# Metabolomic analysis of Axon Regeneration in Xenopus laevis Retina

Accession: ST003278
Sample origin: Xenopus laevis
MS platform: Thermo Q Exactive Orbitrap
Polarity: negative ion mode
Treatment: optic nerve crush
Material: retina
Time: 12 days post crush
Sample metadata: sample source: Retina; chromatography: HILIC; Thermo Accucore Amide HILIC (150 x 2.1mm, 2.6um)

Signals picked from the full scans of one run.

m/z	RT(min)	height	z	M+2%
257.8192	14.37	6.4e4	-	-
255.8221	14.37	6.2e4	-	-
205.8392	14.37	6.1e4	-	-
207.8363	14.37	6.0e4	-	-
127.0002	14.37	5.0e4	-	-
180.9723	14.37	5.0e4	-	-
421.2268	14.37	4.4e4	1	-
129.9747	14.37	3.6e4	-	-
128.9585	14.37	3.4e4	-	-
146.9650	14.37	2.7e4	-	-
119.9458	14.37	2.5e4	-	-
248.9604	14.37	2.4e4	-	-
161.8413	14.37	2.3e4	-	-
102.9556	14.37	2.2e4	-	-
136.8609	14.37	2.2e4	-	-
259.8163	14.37	2.0e4	-	-
209.8333	14.37	2.0e4	-	-
159.8443	14.37	1.9e4	-	-
262.9761	14.37	1.7e4	-	-
137.0081	14.37	1.5e4	-	-
162.8415	14.37	1.3e4	1	95
138.8591	14.37	1.2e4	-	-
437.6874	14.37	1.2e4	-	-
170.9434	14.37	1.1e4	-	-
82.9528	14.39	2.4e5	-	-
160.8410	14.39	6.5e4	-	-
441.6813	14.39	2.8e4	-	-
439.6842	14.39	2.7e4	-	-
189.9205	14.39	2.1e4	-	-
203.7985	14.39	2.1e4	-	-
220.8139	14.39	1.9e4	-	-
218.8168	14.39	1.8e4	-	-
443.6783	14.39	1.8e4	-	-
99.9245	14.39	1.2e4	-	-
92.9267	14.41	2.3e4	-	-
94.9893	14.41	1.5e4	-	-
123.9010	14.42	7.8e4	-	-
160.8411	14.42	7.1e4	-	-
134.8937	14.42	5.4e4	-	-
180.9724	14.42	3.5e4	-	-
125.8992	14.42	3.1e4	-	-
164.8352	14.42	2.4e4	-	-
125.8980	14.42	2.2e4	-	-
94.9238	14.42	1.5e4	-	-
197.8024	14.42	1.5e4	-	-
91.0024	14.46	3.0e5	-	-
134.8639	14.49	1.2e5	-	-
134.8650	14.49	7.5e4	-	-
136.8621	14.49	5.8e4	-	-
180.9724	14.49	3.8e4	-	-
119.0339	14.49	3.3e4	-	-
129.9747	14.49	2.7e4	-	-
127.0002	14.49	2.4e4	-	-
136.8609	14.49	1.9e4	-	-
146.9650	14.49	1.7e4	-	-
119.9459	14.49	1.6e4	-	-
189.9204	14.49	1.2e4	-	-
84.9499	14.53	6.7e4	-	-
105.0181	14.53	6.7e4	-	-
160.8413	14.53	2.9e4	-	-
132.9224	14.58	3.0e4	-	-
82.9528	14.60	2.9e5	-	-
80.9735	14.60	2.4e5	-	-
214.1345	14.62	3.9e5	-	-
132.8668	14.62	3.8e5	-	-
186.1030	14.62	3.7e5	1	-
115.9195	14.62	3.6e5	-	-
116.9274	14.62	3.4e5	-	-
381.1603	14.62	3.3e5	1	29
135.8938	14.62	2.3e5	1	31
173.0843	14.62	1.7e5	1	-
123.9010	14.62	1.5e5	-	-
391.1892	14.62	1.4e5	1	-
231.0708	14.62	1.4e5	-	-
132.9224	14.62	1.4e5	-	-
145.9226	14.62	1.1e5	-	-
167.8359	14.62	1.1e5	-	-
155.8648	14.62	1.1e5	-	-
345.1835	14.62	9.5e4	-	-
132.8991	14.62	9.5e4	-	-
169.8327	14.62	8.2e4	-	-
148.0064	14.62	7.8e4	-	-
156.0557	14.62	7.7e4	1	-
125.8992	14.62	6.1e4	1	-
160.8411	14.62	6.1e4	-	-
135.9699	14.62	5.5e4	-	-
162.8381	14.62	5.5e4	-	-
155.8733	14.62	4.8e4	-	-
257.8192	14.62	4.6e4	-	-
255.8221	14.62	4.4e4	-	-
125.8980	14.62	4.3e4	-	-
293.0894	14.62	3.9e4	-	-
219.8550	14.62	3.9e4	-	-
171.8312	14.62	3.7e4	-	-
117.9276	14.62	3.6e4	-	-
140.9118	14.62	3.6e4	-	-
166.9148	14.62	3.5e4	-	-
119.9459	14.62	3.4e4	-	-
207.8363	14.62	3.4e4	-	-
221.8521	14.62	3.4e4	-	-
188.8969	14.62	3.4e4	-	-
205.8392	14.62	3.3e4	-	-
423.2073	14.62	3.2e4	-	-
171.8597	14.62	2.6e4	-	-
190.8939	14.62	2.6e4	-	-
409.1915	14.62	1.8e4	-	-
113.9251	14.62	1.7e4	-	-
114.9329	14.62	1.6e4	-	-
240.0046	14.62	1.6e4	-	-
157.8618	14.62	1.6e4	-	-
395.1757	14.62	1.5e4	-	-
282.0673	14.62	1.5e4	-	-
308.9898	14.62	1.5e4	-	-
118.9297	14.62	1.5e4	-	-
208.0691	14.62	1.4e4	-	-
211.9729	14.62	1.4e4	-	-
156.8649	14.62	1.3e4	-	-
328.1280	14.62	1.3e4	-	-
118.9230	14.62	1.2e4	-	-
211.0583	14.62	1.2e4	-	-
405.2047	14.62	1.2e4	-	-
200.1188	14.63	3.2e5	1	-
260.1405	14.63	4.9e4	-	-
224.0771	14.63	2.5e4	-	-
68.9944	14.63	2.1e4	-	-
293.1760	14.63	1.2e4	-	-
105.0181	14.65	2.9e5	-	-
115.9196	14.65	2.5e5	-	-
134.8639	14.65	2.3e5	-	-
153.8677	14.65	1.5e5	-	-
307.9902	14.65	1.3e5	1	36
136.8621	14.65	9.4e4	-	-
236.0958	14.65	7.2e4	1	40
142.9280	14.65	4.7e4	-	-
136.8919	14.65	4.4e4	-	-
128.9585	14.65	4.2e4	-	-
246.1247	14.65	4.2e4	-	-
116.0028	14.65	3.3e4	-	-
129.9747	14.65	3.2e4	-	-
280.0702	14.65	3.0e4	-	-
146.9650	14.65	2.8e4	-	-
199.0349	14.65	2.5e4	-	-
248.9605	14.65	2.5e4	-	-
284.0809	14.65	2.2e4	-	-
168.9118	14.65	2.2e4	-	-
278.0731	14.65	2.2e4	-	-
138.8592	14.65	2.1e4	-	-
156.9956	14.65	1.9e4	-	-
115.0025	14.65	1.8e4	-	-
154.8678	14.65	1.6e4	-	-
197.0379	14.65	1.5e4	-	-
300.0314	14.65	1.5e4	-	-
438.2434	14.65	1.3e4	-	-
131.0351	14.65	1.3e4	-	-
163.8965	14.65	1.3e4	-	-
163.9877	14.65	1.2e4	-	-
172.0625	14.65	1.2e4	-	-
169.8336	14.67	4.8e4	-	-
174.8388	14.67	2.2e4	-	-
270.0653	14.67	1.8e4	-	-
171.8298	14.67	1.4e4	-	-
157.8717	14.67	1.4e4	-	-
498.2799	14.67	1.2e4	-	-
138.0187	14.67	1.1e4	-	-
119.0339	14.70	6.0e4	-	-
72.9418	14.70	1.3e4	-	-
144.0343	14.70	1.2e4	-	-
105.0181	14.72	3.2e5	1	-
84.9499	14.72	2.4e5	-	-
135.8938	14.72	1.5e5	-	-
107.9926	14.72	3.6e4	-	-
94.9893	14.72	3.1e4	-	-
117.9998	14.72	2.8e4	-	-
102.9556	14.72	2.6e4	-	-
92.9268	14.72	2.6e4	-	-
94.9238	14.72	2.0e4	-	-
346.1868	14.72	1.7e4	-	-
70.9447	14.72	1.5e4	-	-
190.9569	14.72	1.4e4	-	-
184.0190	14.72	1.3e4	-	-
89.0231	14.72	1.3e4	-	-
172.0655	14.72	1.2e4	-	-
80.9736	14.76	3.3e5	-	-
235.0834	14.81	4.3e5	-	-
132.8668	14.81	3.5e5	-	-
115.9196	14.81	3.2e5	-	-
135.8937	14.81	1.9e5	-	-
145.9226	14.81	1.1e5	1	-
132.9224	14.81	1.1e5	-	-
250.1116	14.81	9.1e4	1	32
132.8991	14.81	9.0e4	-	-
137.8908	14.81	6.4e4	-	-
156.0558	14.81	6.2e4	-	-
215.1379	14.81	5.6e4	-	-
318.0189	14.81	5.0e4	1	-
180.9724	14.81	4.4e4	-	-
182.0219	14.81	3.5e4	-	-
187.1064	14.81	3.5e4	-	-
127.0002	14.81	3.3e4	-	-
107.9927	14.81	3.0e4	-	-
162.9020	14.81	2.8e4	-	-
157.9000	14.81	2.7e4	-	-
162.8381	14.81	2.7e4	-	-
172.8417	14.81	2.5e4	-	-
142.9088	14.81	2.0e4	-	-
232.0741	14.81	1.9e4	-	-
210.0709	14.81	1.9e4	-	-
174.0877	14.81	1.7e4	-	-
219.0905	14.81	1.7e4	-	-
138.8890	14.81	1.6e4	-	-
167.9310	14.81	1.6e4	-	-
208.0695	14.81	1.6e4	-	-
164.8991	14.81	1.5e4	-	-
433.2360	14.81	1.4e4	-	-
277.1306	14.81	1.3e4	-	-
287.1515	14.81	1.3e4	-	-
133.9225	14.81	1.3e4	-	-
173.8282	14.81	1.3e4	-	-
80.9736	14.91	3.2e5	-	-
219.8548	14.91	3.2e4	-	-
221.8520	14.93	7.2e4	-	-
162.8381	14.93	5.8e4	-	-
119.0339	14.93	4.4e4	-	-
92.9268	14.93	3.9e4	-	-
107.9926	14.96	4.8e4	-	-
104.9527	14.96	1.5e4	-	-
162.8413	14.96	1.3e4	-	-
189.9205	14.98	5.4e4	-	-
